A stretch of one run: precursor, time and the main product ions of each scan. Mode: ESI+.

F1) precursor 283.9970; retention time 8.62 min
m/z 55.926 | 38; 80.980 | 120; 82.907 | 53; 86.111 | 53; 88.004 | 569; 89.037 | 275; 123.069 | 117; 142.075 | 960; 143.011 | 999; 152.011 | 83; 164.042 | 60; 202.230 | 51; 226.060 | 105; 242.017 | 48

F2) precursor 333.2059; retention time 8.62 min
m/z 80.922 | 999; 99.000 | 257; 134.971 | 774; 143.080 | 471; 159.000 | 245; 166.972 | 319; 188.969 | 337; 196.953 | 370; 202.011 | 258; 203.162 | 254; 216.124 | 457; 217.082 | 287; 272.987 | 266; 275.056 | 255

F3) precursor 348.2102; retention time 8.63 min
m/z 80.914 | 184; 82.976 | 217; 90.993 | 152; 144.916 | 205; 147.014 | 412; 149.057 | 104; 184.067 | 823; 185.193 | 999; 213.007 | 154; 230.861 | 253; 271.022 | 135; 288.876 | 95; 291.083 | 173; 331.051 | 102

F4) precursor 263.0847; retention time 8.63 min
m/z 64.941 | 145; 80.886 | 999; 82.918 | 974; 123.031 | 152; 134.999 | 707; 144.982 | 123; 146.925 | 192; 161.013 | 102; 163.921 | 187; 164.955 | 113; 203.083 | 455; 205.052 | 214; 221.096 | 930; 245.134 | 207

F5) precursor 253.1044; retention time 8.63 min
m/z 57.000 | 760; 80.989 | 855; 83.015 | 477; 85.019 | 352; 95.097 | 375; 98.908 | 602; 109.141 | 310; 123.051 | 410; 135.048 | 947; 141.075 | 742; 179.078 | 443; 182.150 | 349; 184.892 | 376; 197.022 | 999

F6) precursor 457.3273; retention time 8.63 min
m/z 102.002 | 999; 123.127 | 703; 123.968 | 238; 133.036 | 246; 184.127 | 283; 202.047 | 438; 246.161 | 539; 277.078 | 255; 284.879 | 297; 335.216 | 783; 357.098 | 349; 399.113 | 207; 407.231 | 221; 439.251 | 207

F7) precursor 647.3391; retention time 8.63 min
m/z 81.017 | 53; 123.144 | 191; 202.188 | 121; 216.198 | 999; 242.931 | 47; 322.913 | 50; 432.698 | 71; 433.223 | 380; 453.240 | 48; 459.027 | 57; 469.090 | 58; 531.225 | 68; 611.037 | 57; 629.382 | 87

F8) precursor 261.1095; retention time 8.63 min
m/z 81.001 | 999; 82.930 | 84; 104.955 | 30; 120.016 | 35; 134.975 | 573; 140.901 | 38; 142.927 | 30; 145.030 | 53; 148.946 | 29; 177.000 | 57; 201.186 | 32; 203.022 | 101; 218.930 | 46; 243.189 | 53

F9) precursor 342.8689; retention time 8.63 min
m/z 80.944 | 999; 90.965 | 397; 143.010 | 184; 145.000 | 93; 148.894 | 68; 158.998 | 136; 162.937 | 69; 202.024 | 206; 216.077 | 90; 217.029 | 125; 219.988 | 124; 222.940 | 59; 256.900 | 50; 285.041 | 78

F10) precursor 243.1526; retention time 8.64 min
m/z 56.981 | 154; 61.908 | 112; 81.097 | 222; 84.059 | 112; 84.978 | 122; 102.090 | 999; 102.989 | 95; 116.087 | 67; 123.105 | 362; 143.037 | 259; 144.968 | 130; 184.930 | 70; 193.137 | 117; 202.082 | 302

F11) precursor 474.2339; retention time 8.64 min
m/z 81.014 | 42; 102.130 | 55; 123.115 | 304; 134.842 | 30; 159.043 | 72; 164.938 | 29; 176.034 | 91; 184.198 | 39; 203.074 | 41; 216.095 | 999; 242.030 | 34; 260.080 | 613; 288.302 | 30; 342.162 | 42

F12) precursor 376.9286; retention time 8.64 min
m/z 80.955 | 999; 83.006 | 163; 90.980 | 264; 104.950 | 231; 135.001 | 193; 158.920 | 137; 172.956 | 124; 191.006 | 120; 196.788 | 123; 240.946 | 212; 258.971 | 91; 280.842 | 104; 298.960 | 116; 319.097 | 94

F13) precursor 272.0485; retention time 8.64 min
m/z 57.000 | 111; 57.955 | 999; 81.089 | 246; 84.102 | 128; 102.108 | 118; 104.964 | 84; 115.023 | 139; 123.089 | 493; 140.137 | 226; 145.009 | 108; 164.005 | 223; 202.005 | 106; 214.024 | 86; 230.071 | 81

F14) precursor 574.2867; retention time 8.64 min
m/z 81.098 | 72; 83.977 | 67; 115.124 | 44; 123.163 | 401; 123.980 | 38; 158.927 | 293; 175.961 | 56; 184.218 | 37; 216.082 | 999; 242.114 | 64; 302.011 | 37; 360.147 | 986; 386.290 | 51; 433.276 | 43

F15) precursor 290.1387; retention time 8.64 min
m/z 80.936 | 557; 83.990 | 181; 90.950 | 190; 98.914 | 143; 102.127 | 498; 123.082 | 719; 143.079 | 289; 145.020 | 321; 147.992 | 286; 149.038 | 323; 161.915 | 155; 166.010 | 215; 167.999 | 999; 202.102 | 900

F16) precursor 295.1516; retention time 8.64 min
m/z 57.025 | 58; 73.047 | 173; 81.021 | 125; 84.085 | 43; 90.965 | 999; 102.051 | 124; 123.015 | 153; 142.988 | 83; 145.026 | 51; 158.929 | 264; 202.094 | 145; 216.163 | 101; 225.009 | 840; 227.072 | 147

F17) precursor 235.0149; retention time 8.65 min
m/z 57.027 | 961; 80.949 | 91; 86.027 | 188; 90.893 | 83; 95.112 | 65; 98.954 | 72; 101.045 | 68; 102.126 | 207; 109.024 | 67; 123.157 | 267; 133.076 | 60; 175.099 | 80; 179.058 | 999; 217.088 | 92

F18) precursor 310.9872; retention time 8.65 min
m/z 72.948 | 170; 80.916 | 150; 82.959 | 90; 91.019 | 229; 106.923 | 65; 123.151 | 72; 134.981 | 272; 175.003 | 245; 184.945 | 134; 221.091 | 775; 225.033 | 384; 230.984 | 200; 239.069 | 999; 242.919 | 160

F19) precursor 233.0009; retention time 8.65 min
m/z 56.975 | 357; 80.966 | 270; 83.020 | 312; 96.906 | 999; 104.993 | 423; 107.044 | 216; 133.063 | 278; 145.020 | 240; 152.880 | 287; 175.060 | 383; 177.005 | 482; 187.070 | 233; 204.996 | 292; 215.051 | 558

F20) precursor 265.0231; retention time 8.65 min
m/z 80.977 | 999; 82.933 | 141; 99.011 | 189; 102.062 | 257; 123.131 | 141; 135.058 | 95; 144.908 | 272; 148.982 | 91; 158.916 | 174; 196.955 | 94; 202.112 | 103; 205.061 | 115; 223.053 | 205; 247.124 | 104

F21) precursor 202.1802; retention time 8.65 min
m/z 43.918 | 64; 57.005 | 49; 57.990 | 26; 62.035 | 410; 81.052 | 24; 84.120 | 82; 85.026 | 84; 99.047 | 48; 101.049 | 32; 102.113 | 999; 115.017 | 18; 144.984 | 104; 146.069 | 24; 202.177 | 772

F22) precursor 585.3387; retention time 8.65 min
m/z 102.108 | 999; 123.065 | 571; 184.110 | 813; 202.111 | 882; 216.213 | 882; 284.200 | 917; 285.178 | 134; 302.220 | 138; 371.218 | 909; 385.346 | 470; 402.253 | 184; 449.486 | 124; 467.447 | 145; 485.369 | 453

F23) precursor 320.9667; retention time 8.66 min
m/z 82.962 | 451; 98.989 | 336; 123.139 | 153; 135.019 | 540; 140.900 | 200; 144.996 | 158; 146.932 | 129; 184.933 | 396; 203.051 | 999; 205.038 | 151; 252.946 | 111; 260.994 | 104; 262.970 | 208; 303.006 | 121

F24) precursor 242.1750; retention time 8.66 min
m/z 56.997 | 67; 85.998 | 612; 98.960 | 71; 101.030 | 128; 114.076 | 222; 126.075 | 578; 157.925 | 999; 159.972 | 412; 164.003 | 79; 168.045 | 199; 175.905 | 381; 214.044 | 191; 216.036 | 775; 234.091 | 87

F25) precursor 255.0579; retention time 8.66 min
m/z 56.991 | 115; 68.973 | 63; 80.999 | 999; 83.036 | 96; 85.031 | 67; 95.024 | 61; 99.089 | 56; 114.121 | 61; 123.087 | 98; 135.033 | 80; 138.887 | 104; 142.014 | 49; 158.945 | 73; 196.933 | 64

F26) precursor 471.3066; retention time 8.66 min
m/z 81.033 | 87; 102.118 | 543; 103.027 | 131; 123.131 | 421; 133.128 | 92; 159.113 | 96; 164.858 | 86; 216.102 | 999; 218.146 | 105; 258.126 | 969; 323.936 | 88; 372.307 | 370; 412.239 | 82; 425.183 | 95

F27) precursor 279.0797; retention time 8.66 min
m/z 56.984 | 133; 58.947 | 44; 61.035 | 108; 82.982 | 87; 87.026 | 70; 90.924 | 62; 105.049 | 22; 148.953 | 999; 163.065 | 30; 204.888 | 25; 219.043 | 39; 220.900 | 156; 223.057 | 21; 261.061 | 19

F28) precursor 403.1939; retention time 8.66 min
m/z 80.953 | 291; 99.032 | 999; 100.007 | 327; 123.034 | 240; 171.163 | 232; 197.040 | 240; 221.034 | 254; 222.009 | 250; 225.068 | 515; 226.012 | 310; 239.064 | 270; 240.133 | 380; 271.008 | 217; 296.098 | 361

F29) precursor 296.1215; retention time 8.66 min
m/z 72.988 | 206; 87.025 | 90; 90.958 | 373; 92.063 | 124; 159.968 | 64; 175.944 | 62; 209.984 | 89; 216.120 | 77; 225.073 | 398; 226.016 | 999; 226.986 | 125; 227.951 | 144; 253.055 | 202; 296.121 | 593

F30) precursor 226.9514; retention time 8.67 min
m/z 54.976 | 79; 69.040 | 132; 81.021 | 58; 83.059 | 68; 88.045 | 78; 90.894 | 74; 95.039 | 42; 100.064 | 999; 108.024 | 49; 109.096 | 51; 114.114 | 98; 115.130 | 75; 123.027 | 50; 150.989 | 63

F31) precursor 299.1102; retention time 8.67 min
m/z 57.039 | 60; 80.948 | 189; 83.001 | 81; 90.947 | 72; 104.996 | 176; 117.113 | 78; 123.062 | 61; 135.064 | 65; 163.034 | 159; 164.061 | 54; 164.987 | 186; 230.985 | 66; 241.164 | 55; 281.035 | 999

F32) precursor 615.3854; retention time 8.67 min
m/z 81.031 | 151; 102.129 | 382; 123.072 | 450; 184.115 | 173; 216.132 | 999; 232.201 | 156; 245.831 | 159; 246.244 | 293; 260.066 | 126; 314.201 | 156; 371.147 | 409; 401.173 | 783; 476.777 | 122; 515.389 | 293

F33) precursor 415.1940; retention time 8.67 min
m/z 73.004 | 112; 82.985 | 106; 90.966 | 315; 119.089 | 999; 123.003 | 163; 142.898 | 545; 158.947 | 146; 209.050 | 109; 210.956 | 138; 220.934 | 374; 278.899 | 212; 289.028 | 258; 345.064 | 106; 357.019 | 156

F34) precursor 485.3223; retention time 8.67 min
m/z 84.049 | 32; 102.055 | 591; 123.095 | 87; 128.114 | 33; 166.062 | 19; 184.147 | 999; 202.042 | 80; 284.037 | 21; 285.030 | 27; 302.241 | 198; 324.157 | 18; 345.155 | 28; 385.264 | 211; 467.164 | 20

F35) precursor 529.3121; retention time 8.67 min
m/z 80.913 | 151; 83.995 | 116; 102.047 | 999; 123.018 | 274; 184.133 | 395; 202.198 | 182; 228.199 | 219; 246.176 | 130; 285.135 | 203; 413.164 | 121; 429.225 | 394; 469.222 | 181; 471.280 | 132; 511.175 | 210

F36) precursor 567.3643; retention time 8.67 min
m/z 80.955 | 455; 84.107 | 157; 123.017 | 279; 196.795 | 147; 198.857 | 145; 202.009 | 249; 203.011 | 195; 284.153 | 204; 284.941 | 425; 450.490 | 147; 468.339 | 191; 485.331 | 250; 486.271 | 999; 486.659 | 264

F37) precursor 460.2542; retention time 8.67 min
m/z 81.079 | 60; 102.091 | 168; 145.014 | 53; 159.016 | 187; 189.040 | 54; 215.775 | 46; 216.115 | 999; 225.016 | 57; 242.101 | 49; 246.091 | 891; 300.014 | 63; 320.136 | 114; 360.216 | 413; 460.258 | 937

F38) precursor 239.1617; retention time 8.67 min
m/z 44.924 | 681; 57.049 | 195; 73.017 | 361; 80.954 | 178; 89.003 | 425; 91.024 | 982; 94.990 | 167; 104.982 | 336; 109.123 | 245; 123.128 | 275; 132.976 | 273; 179.048 | 205; 193.106 | 229; 221.158 | 999

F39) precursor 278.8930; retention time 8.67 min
m/z 57.033 | 122; 61.009 | 222; 80.962 | 441; 82.958 | 100; 90.927 | 96; 105.046 | 20; 142.956 | 75; 148.964 | 999; 158.991 | 27; 163.013 | 27; 218.889 | 20; 219.219 | 29; 221.041 | 152; 242.929 | 32

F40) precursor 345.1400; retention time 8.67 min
m/z 80.920 | 355; 82.921 | 255; 102.097 | 138; 123.116 | 113; 140.974 | 45; 188.991 | 96; 197.069 | 50; 203.022 | 91; 204.014 | 313; 218.999 | 66; 222.041 | 999; 224.899 | 72; 242.944 | 44; 287.083 | 112

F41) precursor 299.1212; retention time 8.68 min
m/z 56.890 | 45; 69.046 | 46; 80.908 | 179; 82.992 | 85; 90.938 | 75; 105.001 | 155; 135.020 | 72; 162.982 | 120; 164.015 | 67; 165.008 | 162; 230.985 | 52; 240.933 | 78; 281.155 | 999; 283.072 | 46

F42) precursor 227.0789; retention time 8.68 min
m/z 54.949 | 198; 56.998 | 16; 69.074 | 20; 73.017 | 36; 81.070 | 15; 83.068 | 104; 84.952 | 21; 90.932 | 999; 95.064 | 15; 107.096 | 16; 121.092 | 17; 123.047 | 14; 158.892 | 24; 209.122 | 16

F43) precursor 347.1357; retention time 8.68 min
m/z 80.883 | 999; 82.935 | 289; 90.938 | 372; 102.120 | 542; 103.019 | 288; 142.964 | 296; 202.126 | 140; 220.845 | 142; 224.012 | 294; 246.083 | 169; 247.134 | 373; 278.921 | 209; 287.007 | 215; 289.060 | 249

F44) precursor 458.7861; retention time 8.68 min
m/z 80.919 | 999; 149.080 | 378; 196.797 | 422; 206.870 | 505; 216.891 | 421; 221.117 | 343; 224.919 | 601; 238.992 | 392; 254.994 | 346; 264.974 | 492; 299.050 | 505; 322.905 | 331; 332.921 | 310; 342.968 | 338

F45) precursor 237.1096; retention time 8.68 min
m/z 56.906 | 356; 58.964 | 339; 90.928 | 588; 95.094 | 449; 105.024 | 217; 109.044 | 202; 141.032 | 343; 141.984 | 356; 173.006 | 276; 177.150 | 214; 179.105 | 247; 191.094 | 412; 219.116 | 411; 220.119 | 999

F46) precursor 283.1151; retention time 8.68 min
m/z 54.985 | 101; 80.985 | 11; 88.099 | 373; 142.059 | 999

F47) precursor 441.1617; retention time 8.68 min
m/z 80.947 | 367; 91.022 | 141; 99.013 | 999; 102.005 | 344; 123.138 | 218; 135.103 | 116; 140.147 | 243; 158.956 | 157; 184.103 | 171; 315.001 | 158; 341.172 | 188; 344.950 | 132; 352.108 | 433; 380.959 | 154

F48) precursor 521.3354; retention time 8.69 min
m/z 123.154 | 82; 184.084 | 104; 202.064 | 57; 216.062 | 75; 217.117 | 39; 223.041 | 40; 248.945 | 36; 284.977 | 27; 299.009 | 46; 385.139 | 27; 392.228 | 65; 421.063 | 40; 453.129 | 119; 485.390 | 999

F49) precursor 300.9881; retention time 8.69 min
m/z 80.985 | 329; 86.119 | 999; 87.103 | 534; 102.138 | 308; 104.939 | 330; 123.115 | 546; 124.148 | 321; 143.013 | 251; 184.867 | 225; 202.151 | 244; 216.027 | 402; 241.997 | 314; 242.939 | 379; 283.140 | 248

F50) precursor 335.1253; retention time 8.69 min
m/z 80.942 | 999; 82.902 | 565; 90.979 | 295; 102.022 | 125; 123.085 | 122; 140.852 | 177; 149.061 | 210; 198.992 | 186; 202.009 | 150; 217.006 | 146; 218.909 | 151; 266.926 | 110; 274.892 | 110; 317.137 | 107

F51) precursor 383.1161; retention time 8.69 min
m/z 80.892 | 118; 82.966 | 75; 126.041 | 65; 135.045 | 135; 188.983 | 102; 203.028 | 999; 216.102 | 63; 241.928 | 191; 247.078 | 52; 259.922 | 56; 264.942 | 61; 315.023 | 69; 323.198 | 49; 324.928 | 73

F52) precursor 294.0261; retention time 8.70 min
m/z 57.020 | 119; 80.915 | 342; 120.018 | 187; 123.082 | 325; 144.968 | 211; 153.041 | 117; 156.829 | 118; 163.914 | 999; 171.062 | 132; 176.035 | 357; 202.062 | 324; 221.206 | 192; 226.022 | 278; 276.042 | 127

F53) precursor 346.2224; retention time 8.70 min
m/z 81.014 | 343; 90.927 | 151; 102.126 | 685; 123.062 | 311; 124.145 | 119; 143.023 | 259; 189.105 | 131; 202.042 | 129; 224.053 | 999; 231.003 | 238; 246.173 | 232; 247.108 | 520; 287.157 | 139; 291.137 | 134

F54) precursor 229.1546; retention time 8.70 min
m/z 54.925 | 135; 56.938 | 74; 68.990 | 241; 80.987 | 112; 82.976 | 74; 90.945 | 113; 95.081 | 88; 100.063 | 999; 105.092 | 70; 109.062 | 99; 114.119 | 116; 115.081 | 97; 142.005 | 67; 151.022 | 106

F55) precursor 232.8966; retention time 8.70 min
m/z 56.949 | 360; 58.946 | 210; 81.000 | 184; 82.948 | 355; 96.868 | 999; 104.968 | 617; 153.031 | 493; 159.037 | 219; 175.060 | 341; 176.805 | 182; 177.177 | 215; 187.056 | 232; 205.129 | 224; 215.120 | 462

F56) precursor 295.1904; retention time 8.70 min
m/z 73.067 | 101; 81.003 | 97; 85.107 | 29; 91.041 | 999; 102.124 | 102; 123.092 | 136; 143.120 | 78; 145.027 | 50; 158.940 | 226; 193.145 | 30; 202.015 | 99; 216.149 | 70; 225.063 | 850; 226.997 | 184

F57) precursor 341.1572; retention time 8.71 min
m/z 73.001 | 759; 80.900 | 335; 82.928 | 172; 90.995 | 999; 99.021 | 930; 123.001 | 146; 146.993 | 205; 164.963 | 167; 205.099 | 224; 209.073 | 141; 223.041 | 144; 244.933 | 179; 272.902 | 390; 325.015 | 267

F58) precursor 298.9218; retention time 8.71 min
m/z 57.021 | 61; 80.936 | 207; 82.964 | 98; 90.941 | 62; 104.924 | 246; 117.052 | 97; 123.095 | 59; 135.020 | 70; 162.988 | 117; 164.040 | 64; 165.122 | 154; 230.970 | 90; 241.013 | 92; 281.114 | 999

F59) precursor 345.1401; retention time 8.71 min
m/z 61.996 | 54; 80.994 | 90; 84.069 | 45; 102.136 | 999; 128.088 | 55; 145.080 | 112; 184.065 | 58; 189.149 | 69; 206.066 | 202; 210.117 | 37; 222.060 | 45; 223.026 | 45; 246.129 | 818; 288.117 | 50

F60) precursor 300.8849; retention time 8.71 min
m/z 81.097 | 594; 87.029 | 573; 102.139 | 778; 105.041 | 556; 123.155 | 999; 124.092 | 482; 143.096 | 582; 202.041 | 618; 216.118 | 696; 217.077 | 472; 222.943 | 398; 232.971 | 362; 241.986 | 490; 242.881 | 673

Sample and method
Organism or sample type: Homo sapiens
Acquired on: Orbitrap Eclipse
Method: MS/MS in quadrupole linear ion trap
Material: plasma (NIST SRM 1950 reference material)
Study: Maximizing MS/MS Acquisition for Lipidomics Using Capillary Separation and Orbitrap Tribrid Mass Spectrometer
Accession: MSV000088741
